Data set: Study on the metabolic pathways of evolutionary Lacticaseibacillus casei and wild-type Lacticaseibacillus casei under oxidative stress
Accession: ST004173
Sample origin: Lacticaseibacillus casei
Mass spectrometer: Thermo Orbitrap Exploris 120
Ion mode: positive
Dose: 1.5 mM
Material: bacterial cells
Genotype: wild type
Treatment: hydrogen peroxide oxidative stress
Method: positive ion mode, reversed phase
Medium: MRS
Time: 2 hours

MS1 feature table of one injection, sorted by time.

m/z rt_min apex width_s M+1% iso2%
660.3278 3.80 4.9e6 3 42 -
659.8258 3.80 3.6e6 3 58 74
667.3816 3.80 3.6e6 4 87 -
548.3643 3.80 3.6e6 2 - -
72.2665 3.80 3.3e6 2 - -
70.4861 3.80 2.5e6 3 - -
560.8382 3.80 1.4e7 3 53 -
459.3049 3.80 1.0e7 2 53 -
794.4748 3.80 9.9e6 2 37 -
355.7304 3.80 9.5e6 3 37 -
397.7409 3.80 9.0e6 2 34 -
569.3515 3.80 8.8e6 3 65 -
693.4285 3.80 6.9e6 2 - -
364.2437 3.80 5.9e6 2 29 -
687.4247 3.80 5.2e6 1 - -
450.7911 3.80 3.9e6 2 75 -
683.3432 3.80 3.8e6 3 84 -
481.2631 3.80 3.4e6 2 - -
430.2434 3.80 3.0e6 2 - -
72.3222 3.80 2.3e6 3 - -
652.3445 3.80 2.0e6 2 - -
898.0144 3.80 2.0e6 1 96 -
674.8872 3.81 1.3e7 3 76 -
666.3735 3.81 8.7e6 2 55 -
956.5641 3.81 7.3e6 2 47 25
489.7767 3.81 5.0e6 2 52 -
439.2531 3.81 3.9e6 2 - -
855.5160 3.81 3.5e6 2 - -
777.4488 3.81 3.5e6 3 - -
74.7124 3.81 3.4e6 3 - -
738.4862 3.81 3.2e6 2 41 -
939.5374 3.81 2.7e6 1 - -
900.5767 3.81 2.6e6 1 - -
715.4092 3.81 2.6e6 2 - -
665.9016 3.81 2.2e6 2 - -
311.1391 3.81 2.2e6 3 - -
821.4402 3.81 1.5e7 2 44 -
72.8205 3.81 1.1e7 2 - -
72.8763 3.81 7.0e6 3 - -
73.7665 3.81 4.3e6 3 - -
447.7662 3.81 3.9e6 2 - -
681.8381 3.81 3.1e6 3 131 -
73.8222 3.81 3.1e6 3 - -
76.2122 3.81 2.9e6 1 - -
72.9320 3.81 2.9e6 2 - -
763.8995 3.81 2.7e6 3 - -
74.7681 3.81 2.3e6 3 - -
75.2662 3.82 8.5e6 2 - -
75.3220 3.82 6.2e6 1 - -
472.8051 3.82 2.9e6 1 - -
591.3644 3.82 1.1e7 3 60 -
916.5686 3.82 7.5e6 2 34 -
695.9272 3.82 6.9e6 3 - -
481.3185 3.82 5.5e6 2 40 -
77.7122 3.82 5.1e6 1 - -
523.3285 3.82 4.9e6 2 65 -
704.3540 3.82 4.2e6 2 52 -
511.7893 3.82 2.8e6 2 - -
437.2569 3.82 2.5e6 4 79 -
503.2773 3.82 2.4e6 2 - -
77.2141 3.82 2.4e6 2 - -
643.8481 3.82 2.3e6 2 - -
648.7166 3.82 2.3e6 1 72 -
593.8423 3.82 2.2e6 2 78 -
696.9005 3.83 1.2e7 3 79 -
75.2665 3.83 9.4e6 2 - -
451.9328 3.83 8.5e6 3 72 -
419.7541 3.83 7.3e6 2 53 -
75.3222 3.83 6.4e6 2 - -
208.0968 3.83 4.9e6 2 - -
705.3562 3.83 3.8e6 3 52 -
213.1598 3.83 3.2e6 2 - -
703.8523 3.83 2.9e6 2 - -
76.2681 3.83 2.7e6 3 - -
461.2659 3.83 2.4e6 2 - -
754.4800 3.83 1.5e7 2 34 11
377.7434 3.83 1.2e7 2 32 -
386.2567 3.83 6.5e6 2 38 -
457.6080 3.83 5.4e6 2 44 -
726.3672 3.83 4.1e6 2 - -
77.1583 3.83 4.0e6 3 - -
737.4543 3.83 3.1e6 2 - -
709.9297 3.83 3.1e6 3 - -
615.8554 3.83 2.6e6 2 65 -
75.3779 3.83 2.6e6 2 - -
469.7795 3.83 2.3e6 2 - -
718.9133 3.83 1.3e7 2 81 -
138.0550 3.83 6.5e6 2 - -
838.5014 3.83 6.3e6 2 39 -
688.3859 3.83 6.1e6 3 83 -
77.7681 3.83 5.8e6 3 - -
614.3032 3.83 5.1e6 2 38 -
510.3155 3.83 4.9e6 2 - -
472.6180 3.83 4.8e6 3 - -
78.6583 3.83 4.1e6 2 - -
79.6043 3.83 4.1e6 2 - -
503.3312 3.83 3.9e6 1 66 -
120.0444 3.83 3.8e6 2 - -
592.3915 3.83 3.6e6 2 - -
727.3685 3.83 3.4e6 2 56 -
79.6600 3.83 3.1e6 2 - -
78.7141 3.83 3.0e6 2 - -
77.8239 3.83 2.5e6 2 - -
533.8025 3.83 2.2e6 2 - -
515.8065 3.83 2.1e6 3 - -
710.3989 3.84 5.9e6 2 69 -
696.4370 3.84 4.9e6 4 31 -
545.3415 3.84 4.0e6 1 - -
279.1703 3.84 1.9e6 2 - -
433.2538 3.84 1.4e7 2 50 -
391.2435 3.84 1.2e7 2 44 -
740.9267 3.84 1.1e7 3 75 -
399.7568 3.84 1.0e7 2 48 -
441.7671 3.84 8.6e6 2 52 -
798.5062 3.84 7.4e6 3 44 -
408.2698 3.84 6.9e6 3 37 -
637.8689 3.84 4.7e6 3 59 -
80.2141 3.84 4.4e6 3 - -
607.3384 3.84 3.7e6 3 68 -
491.7921 3.84 3.1e6 2 - -
81.1043 3.84 2.9e6 3 - -
960.5965 3.84 2.8e6 2 - -
725.8647 3.84 2.8e6 3 - -
477.9590 3.84 2.7e6 3 98 -
678.0668 3.84 2.3e6 3 - -
781.4762 3.84 2.1e6 1 - -
486.9592 3.85 1.1e7 3 - -
487.6278 3.85 6.3e6 2 - -
80.1583 3.85 6.2e6 2 - -
492.6347 3.85 4.7e6 3 85 -
732.4115 3.85 4.6e6 3 94 -
238.1073 3.85 4.0e6 3 - -
692.7436 3.85 3.5e6 2 94 -
631.8194 3.85 3.4e6 2 70 -
82.0502 3.85 3.3e6 3 - -
882.5278 3.85 3.1e6 2 - -
472.9527 3.85 2.6e6 2 126 -
483.6351 3.85 2.6e6 2 - -
629.3548 3.85 2.3e6 1 - -
82.1059 3.85 2.3e6 3 - -
747.8789 3.85 2.2e6 2 112 -
526.2711 3.85 2.1e6 2 78 -
81.1600 3.85 2.0e6 2 - -
498.3102 3.85 4.2e6 3 72 -
691.3995 3.85 2.4e6 4 - -
494.3020 3.86 1.4e7 2 43 -
502.8143 3.86 1.2e7 2 44 -
536.3116 3.86 1.1e7 2 50 -
762.9394 3.86 9.9e6 3 82 -
553.3388 3.86 9.9e6 3 52 -
544.8250 3.86 8.8e6 3 34 -
507.3102 3.86 8.6e6 3 65 -
512.9855 3.86 6.8e6 3 56 -
722.0934 3.86 4.4e6 2 - -
754.4262 3.86 4.3e6 2 53 -
82.6043 3.86 4.1e6 3 - -
84.4961 3.86 3.3e6 2 - -
82.6600 3.86 3.2e6 3 - -
662.0491 3.86 2.6e6 3 - -
84.5519 3.86 2.6e6 2 - -
71.1533 3.86 2.6e6 2 - -
676.7242 3.86 2.5e6 3 104 -
771.3958 3.86 2.4e6 1 - -
647.3740 3.86 2.4e6 4 - -
636.4202 3.86 2.4e6 2 - -
651.3678 3.86 2.1e6 3 - -
511.3278 3.86 1.1e7 3 58 -
737.1038 3.86 3.9e6 2 - -
682.3976 3.86 3.6e6 3 - -
842.5318 3.86 3.4e6 2 - -
722.7628 3.86 3.0e6 2 - -
83.5502 3.86 2.1e6 2 - -
455.2668 3.87 8.9e6 2 40 -
421.7699 3.87 8.1e6 2 46 -
784.9521 3.87 6.8e6 3 105 -
559.3323 3.87 6.4e6 4 68 -
463.7802 3.87 6.1e6 2 46 -
566.8382 3.87 5.8e6 3 - -
659.8824 3.87 4.4e6 3 69 -
691.7338 3.87 2.9e6 3 - -
444.2987 3.87 2.5e6 1 - -
85.0502 3.87 2.5e6 2 - -
776.4375 3.87 2.4e6 2 - -
86.9420 3.87 2.3e6 2 - -
85.1060 3.87 2.1e6 1 - -
517.9614 3.87 2.0e6 2 - -
533.3406 3.87 8.2e6 2 59 -
413.2569 3.87 8.1e6 2 37 -
430.2829 3.87 7.4e6 3 35 -
807.4650 3.87 5.0e6 3 54 -
575.8508 3.87 3.6e6 3 36 -
544.3225 3.87 2.8e6 4 - -
73.5992 3.87 2.4e6 2 - -
673.3810 3.87 2.3e6 2 - -
529.3127 3.87 2.1e6 3 101 -
721.0846 3.87 2.1e6 2 - -
527.6609 3.88 9.8e6 3 70 -
521.9854 3.88 9.3e6 3 78 -
524.8275 3.88 7.7e6 2 - -
558.3256 3.88 6.3e6 2 42 -
516.8160 3.88 5.0e6 3 82 -
681.8950 3.88 4.9e6 3 - -
736.7689 3.88 3.9e6 3 - -
766.1198 3.88 3.1e6 2 - -
735.7595 3.88 2.5e6 2 - -
766.7892 3.88 2.5e6 2 - -
76.0451 3.88 2.2e6 2 - -
695.3928 3.88 2.0e6 1 - -
536.6609 3.88 9.9e6 3 98 -
531.6540 3.88 7.7e6 2 - -
581.3448 3.88 6.1e6 3 72 -
477.2790 3.88 5.1e6 2 - -
703.9085 3.88 4.3e6 3 90 -
485.7932 3.88 3.6e6 2 - -
542.3364 3.89 1.1e7 3 83 -
555.3539 3.89 6.4e6 2 55 -
806.9649 3.89 5.7e6 3 48 -
435.2700 3.89 5.6e6 2 - -
452.2961 3.89 4.5e6 3 53 -
597.3653 3.89 3.7e6 2 - -
582.2194 3.89 2.9e6 2 - -
580.3371 3.89 2.9e6 3 72 -
780.7947 3.89 2.7e6 3 156 -
612.3747 3.89 2.2e6 2 - -
817.9873 3.89 1.4e7 3 98 -
551.3361 3.89 1.0e7 3 82 -
603.3587 3.89 7.6e6 3 56 -
443.7832 3.89 4.6e6 2 - -
471.2797 3.89 4.5e6 3 71 -
538.3297 3.89 4.4e6 3 78 -
543.9885 3.89 3.5e6 2 - -
795.8052 3.89 3.3e6 2 - -
598.3727 3.89 3.0e6 3 - -
588.8513 3.89 2.4e6 2 - -
697.7490 3.89 2.2e6 1 - -
589.8451 3.89 2.2e6 3 - -
720.7504 3.89 2.0e6 3 - -
831.4875 3.90 1.3e7 3 101 -
840.0001 3.90 8.9e6 2 109 -
546.8406 3.90 5.7e6 2 - -
828.9777 3.90 4.2e6 3 92 -
573.3386 3.90 3.9e6 3 123 -
457.2840 3.90 3.2e6 3 - -
558.6632 3.90 3.1e6 3 86 -
850.9905 3.90 3.1e6 2 85 -
810.1460 3.90 2.6e6 1 - -
507.8065 3.90 2.4e6 2 - -
476.9550 3.90 2.3e6 1 - -
626.3763 3.90 1.9e6 4 - -
571.6869 3.90 1.4e7 3 78 -
625.3710 3.90 7.3e6 3 72 -
566.0112 3.90 6.9e6 3 98 -
725.9208 3.90 5.8e6 3 79 -
577.3667 3.90 5.7e6 2 56 -
474.3091 3.90 4.5e6 2 41 -
620.3861 3.90 4.4e6 3 51 -
465.7964 3.90 3.9e6 2 36 -
590.3566 3.90 3.5e6 4 - -
499.2931 3.90 3.4e6 1 - -
611.8705 3.90 2.8e6 2 - -
870.5267 3.90 1.5e7 3 79 -
736.9430 3.90 1.3e7 3 92 -
575.0115 3.90 9.2e6 3 113 -
485.9553 3.90 8.0e6 2 75 -
580.6869 3.90 7.5e6 3 70 -
853.5002 3.90 7.0e6 3 87 -
633.8832 3.90 3.6e6 1 67 -
568.8534 3.90 3.2e6 3 - -
491.6308 3.90 3.2e6 2 108 -
560.8413 3.90 2.6e6 3 - -
873.0034 3.90 2.1e6 2 99 -
586.3627 3.91 1.2e7 3 105 -
500.6308 3.91 1.0e7 3 74 -
284.1393 3.91 8.9e6 2 - -
589.6870 3.91 6.6e6 3 94 -
862.0135 3.91 4.5e6 3 123 -
747.9340 3.91 4.2e6 3 78 -
884.0267 3.91 2.4e6 4 139 -
810.8150 3.91 2.2e6 1 - -
758.9561 3.91 1.1e7 3 68 -
601.0379 3.91 1.0e7 3 96 -
647.3851 3.91 7.6e6 3 63 -
642.4002 3.91 5.1e6 3 58 -
595.3625 3.91 4.9e6 2 112 -
875.5146 3.91 4.7e6 3 86 -
506.3065 3.91 3.8e6 3 81 -
599.3803 3.91 3.7e6 2 66 -
588.0140 3.91 2.8e6 3 87 -
582.3547 3.91 2.8e6 3 85 -
590.8674 3.91 2.3e6 2 - -
839.4978 3.91 2.1e6 3 - -
772.4563 3.92 1.1e7 2 75 -
515.3061 3.92 9.5e6 3 82 -
892.5401 3.92 9.0e6 3 85 -
889.4821 3.92 6.6e6 3 52 -
664.4125 3.92 6.4e6 3 69 -
769.9472 3.92 3.8e6 2 105 -
517.6575 3.92 3.2e6 3 90 -
511.9822 3.92 3.1e6 3 60 -
897.5265 3.92 2.5e6 3 61 -
479.2965 3.92 2.4e6 2 - -
487.8094 3.92 2.0e6 2 78 -
780.9690 3.92 7.0e6 2 82 -
914.5529 3.92 5.1e6 3 88 -
520.9817 3.92 4.4e6 3 89 -
526.6576 3.92 3.1e6 3 63 -
496.3219 3.92 3.0e6 3 - -
656.3985 3.92 2.3e6 2 71 -
602.6892 3.92 2.1e6 3 120 -
598.6868 3.93 9.1e6 3 112 -
615.7133 3.93 7.9e6 3 89 -
794.4690 3.93 7.5e6 3 66 -
669.3979 3.93 6.9e6 3 65 -
604.3630 3.93 6.3e6 3 67 -
532.3327 3.93 5.6e6 3 69 -
610.0378 3.93 3.9e6 3 90 -
791.9599 3.93 2.8e6 3 77 -
518.3340 3.93 2.3e6 3 40 -
604.8663 3.93 2.2e6 2 - -
814.4757 3.93 2.0e6 3 - -
811.4953 3.93 1.2e7 3 79 -
529.9817 3.93 9.3e6 3 77 -
686.4259 3.93 6.9e6 3 77 -
630.3896 3.93 6.1e6 3 86 -
547.0084 3.93 5.8e6 3 82 -
613.3595 3.93 5.6e6 3 95 -
535.6572 3.93 4.2e6 3 77 -
621.3931 3.93 3.9e6 2 54 -
619.0381 3.93 3.6e6 2 - -
515.9750 3.93 3.5e6 3 - -
936.5659 3.93 3.0e6 2 98 -
541.3329 3.93 2.9e6 3 93 -
624.7129 3.93 2.5e6 3 124 -
441.2230 3.93 2.5e6 2 - -
825.9588 3.93 2.0e6 2 63 -
645.7333 3.93 2.0e6 2 - -
544.6572 3.94 8.1e6 3 61 -
691.4113 3.94 5.0e6 3 73 -
645.0642 3.94 4.6e6 3 77 -
628.0379 3.94 4.1e6 3 23 -
802.9819 3.94 3.7e6 3 102 -
816.4829 3.94 3.4e6 2 73 -
556.0083 3.94 3.2e6 2 76 -
465.2857 3.94 2.2e6 8 - -
633.7136 3.94 2.2e6 4 110 -
700.4193 3.94 2.0e6 3 - -
833.5090 3.94 7.9e6 3 72 -
708.4383 3.94 7.7e6 3 64 -
561.6837 3.94 5.5e6 3 81 -
659.7397 3.94 3.0e6 3 87 -
648.3888 3.94 2.7e6 4 - -
628.7065 3.94 2.5e6 3 - -
643.4064 3.94 2.3e6 3 61 -
813.9722 3.94 2.3e6 3 - -
824.9951 3.94 2.2e6 3 112 -
665.4174 3.94 2.2e6 4 49 -
628.8846 3.94 2.2e6 6 51 -
710.9159 3.94 2.0e6 2 - -
336.2099 3.95 6.7e6 3 40 -
855.5213 3.95 4.9e6 3 78 -
574.0080 3.95 3.9e6 3 115 -
550.3329 3.95 2.9e6 3 99 -
560.0011 3.95 2.3e6 4 - -
356.2180 3.95 2.2e6 3 - -
673.4137 3.95 2.2e6 4 - -
642.7133 3.95 2.1e6 3 131 -
674.4169 3.95 2.1e6 2 86 -
838.4962 3.95 2.0e6 3 85 -
671.4135 3.95 1.0e7 3 - -
576.3592 3.95 5.2e6 3 84 -
559.6669 3.95 4.8e6 3 - -
713.4247 3.95 4.2e6 3 64 -
735.4382 3.95 3.1e6 3 67 -
570.6832 3.95 2.6e6 2 67 -
565.0082 3.95 2.4e6 3 75 -
730.4519 3.96 6.7e6 3 91 -
752.4641 3.96 6.1e6 3 72 -
81.5206 3.96 2.9e6 47 - -
722.4384 3.96 2.1e6 2 - -
591.0345 3.96 3.8e6 3 134 -
877.5349 3.96 2.8e6 3 98 -
588.6835 3.97 2.5e6 3 83 -
100.0757 3.97 1.5e7 15 - -
605.7100 3.97 3.2e6 3 96 -
717.4384 3.97 2.4e6 4 - -
774.4775 3.97 5.3e6 3 81 -
796.9921 3.97 2.9e6 3 20 -
620.7198 3.97 2.1e6 3 63 -
243.0876 3.97 2.1e6 2 - -
501.7866 3.98 2.0e6 2 51 -
818.5039 3.99 2.2e6 3 77 -
526.2710 4.00 2.3e6 2 59 -
163.1329 4.05 1.2e7 2 9 -
185.1148 4.05 3.0e6 2 8 -
798.3926 4.05 2.7e6 2 53 13
107.0703 4.05 2.9e6 2 - -
146.0601 4.07 2.6e6 2 - -
300.1447 4.09 2.1e6 2 15 -
177.0547 4.09 1.9e6 2 12 -
643.8476 4.10 3.1e6 2 72 -
